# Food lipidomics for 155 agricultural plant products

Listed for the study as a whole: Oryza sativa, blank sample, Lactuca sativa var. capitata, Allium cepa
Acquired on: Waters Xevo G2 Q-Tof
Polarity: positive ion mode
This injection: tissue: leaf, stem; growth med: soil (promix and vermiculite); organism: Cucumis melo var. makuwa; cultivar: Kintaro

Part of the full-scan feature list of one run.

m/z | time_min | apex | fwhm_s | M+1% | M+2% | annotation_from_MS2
629.453 | 2.35 | 3.8e3 | 18 | 55 | - |
529.387 | 2.35 | 2.4e3 | 5 | - | - |
646.459 | 2.37 | 1.3e4 | 6 | 56 | 15 |
1163.337 | 2.37 | 1.2e4 | 4 | 112 | - |
256.262 | 2.40 | 3.0e4 | 5 | - | - |
826.522 | 2.41 | 6.7e3 | 6 | 42 | - |
619.436 | 2.41 | 2.3e3 | 12 | - | - |
721.454 | 2.41 | 1.7e3 | 5 | - | - |
738.474 | 2.43 | 1.9e3 | 5 | - | - |
784.473 | 2.45 | 6.0e3 | 5 | - | - |
680.485 | 2.45 | 2.0e3 | 5 | - | - |
696.480 | 2.51 | 2.3e3 | 5 | 50 | - |
313.275 | 2.52 | 1.8e3 | 7 | - | - |
1157.666 | 2.56 | 1.8e4 | 6 | 185 | - |
601.422 | 2.59 | 1.7e5 | 9 | 40 | 9 | C40H57O4+
600.415 | 2.59 | 7.9e4 | 14 | - | - |
583.413 | 2.59 | 5.4e4 | 9 | 43 | - |
565.402 | 2.59 | 1.8e4 | 9 | 54 | 17 |
599.408 | 2.59 | 1.0e4 | 9 | - | - |
181.122 | 2.59 | 6.0e3 | 9 | - | - |
636.422 | 2.59 | 1.9e3 | 6 | - | - |
828.536 | 2.61 | 5.1e3 | 6 | - | - |
820.550 | 2.64 | 1.4e4 | 7 | 46 | - |
419.781 | 2.64 | 7.1e3 | 7 | 44 | - |
824.549 | 2.64 | 4.8e3 | 7 | 62 | - |
840.549 | 2.64 | 3.7e3 | 11 | - | - |
787.490 | 2.64 | 1.7e3 | 10 | - | - |
841.542 | 2.64 | 1.7e3 | 7 | - | - |
607.293 | 2.66 | 2.7e3 | 8 | - | - |
282.221 | 2.69 | 4.1e4 | 5 | 22 | - |
1072.891 | 2.71 | 6.5e3 | 5 | - | - |
1072.213 | 2.71 | 3.1e3 | 5 | - | - |
601.424 | 2.73 | 2.5e5 | 5 | 41 | 10 | C40H57O4+
228.195 | 2.73 | 2.6e3 | 5 | - | - |
986.607 | 2.74 | 7.9e3 | 4 | 55 | 15 |
970.613 | 2.74 | 2.8e3 | 8 | 45 | - |
585.427 | 2.76 | 7.6e3 | 8 | 41 | 11 |
804.539 | 2.77 | 8.1e3 | 5 | 40 | 13 |
284.294 | 2.80 | 4.9e4 | 5 | 20 | - |
762.492 | 2.80 | 2.1e4 | 5 | 42 | - |
810.532 | 2.80 | 1.9e3 | 6 | - | - |
822.564 | 2.83 | 1.4e4 | 9 | 52 | - |
428.783 | 2.83 | 2.2e3 | 7 | 35 | - |
420.788 | 2.86 | 5.7e3 | 11 | 62 | - |
433.796 | 2.88 | 1.3e4 | 8 | 48 | - |
432.788 | 2.88 | 3.3e3 | 11 | 30 | - |
442.294 | 2.88 | 1.8e3 | 10 | - | - |
848.581 | 2.91 | 2.7e4 | 8 | 49 | - |
604.439 | 2.91 | 2.5e3 | 21 | - | - |
491.353 | 2.91 | 1.9e3 | 21 | - | - |
806.536 | 2.94 | 2.0e4 | 10 | 52 | - |
820.548 | 2.94 | 7.5e3 | 10 | 58 | - |
410.775 | 2.94 | 4.6e3 | 10 | 47 | - |
412.773 | 2.94 | 4.4e3 | 8 | 58 | - |
824.552 | 2.97 | 5.1e4 | 7 | 53 | 14 |
829.506 | 2.97 | 5.1e3 | 7 | - | - |
776.505 | 2.97 | 4.6e3 | 5 | - | - |
813.527 | 2.97 | 3.3e3 | 10 | - | - |
773.519 | 3.00 | 1.6e4 | 6 | 39 | 13 |
611.465 | 3.00 | 1.3e4 | 6 | 37 | - |
813.510 | 3.00 | 5.5e3 | 8 | - | - |
789.517 | 3.00 | 4.1e3 | 6 | - | - |
630.461 | 3.00 | 3.4e3 | 18 | 27 | - |
810.562 | 3.00 | 2.7e3 | 10 | - | - |
812.520 | 3.00 | 2.4e3 | 7 | - | - |
794.527 | 3.00 | 2.4e3 | 9 | - | - |
627.462 | 3.00 | 2.2e3 | 5 | - | - |
379.265 | 3.00 | 1.8e3 | 4 | - | - |
795.542 | 3.00 | 1.7e3 | 10 | - | - |
629.456 | 3.04 | 7.9e3 | 21 | - | - |
442.801 | 3.05 | 3.0e3 | 8 | 52 | - |
790.548 | 3.05 | 2.2e3 | 9 | - | - |
850.593 | 3.07 | 1.8e4 | 10 | 49 | - |
434.802 | 3.07 | 8.6e3 | 8 | 50 | - |
413.779 | 3.09 | 3.7e3 | 12 | 39 | - |
421.781 | 3.09 | 2.5e3 | 11 | - | - |
391.283 | 3.12 | 4.6e4 | 8 | 29 | 4 |
149.023 | 3.12 | 1.1e4 | 8 | 12 | - |
279.158 | 3.12 | 5.8e3 | 9 | 19 | - |
167.034 | 3.12 | 5.1e3 | 10 | - | - |
411.782 | 3.12 | 3.8e3 | 10 | 51 | - |
450.353 | 3.12 | 2.4e3 | 10 | - | - |
209.080 | 3.12 | 1.9e3 | 9 | - | - |
585.428 | 3.16 | 8.4e4 | 10 | 41 | 10 | C40H57O3+
584.420 | 3.16 | 2.8e4 | 12 | - | - |
592.456 | 3.16 | 1.5e4 | 11 | 36 | - |
736.489 | 3.16 | 8.9e3 | 7 | - | - |
575.430 | 3.16 | 8.6e3 | 8 | - | - |
395.366 | 3.16 | 8.2e3 | 7 | - | - |
424.791 | 3.16 | 7.9e3 | 10 | 49 | - |
788.541 | 3.16 | 3.4e3 | 10 | - | - |
814.555 | 3.16 | 2.0e3 | 14 | - | - |
413.382 | 3.16 | 1.7e3 | 11 | - | - |
808.552 | 3.20 | 1.7e4 | 13 | 55 | 23 |
848.579 | 3.20 | 1.4e4 | 10 | 47 | - |
806.531 | 3.20 | 7.9e3 | 15 | - | - |
371.312 | 3.20 | 3.6e3 | 12 | - | - |
796.547 | 3.20 | 2.7e3 | 8 | 59 | - |
333.259 | 3.20 | 2.3e3 | 12 | - | - |
403.767 | 3.20 | 2.1e3 | 9 | 69 | - |
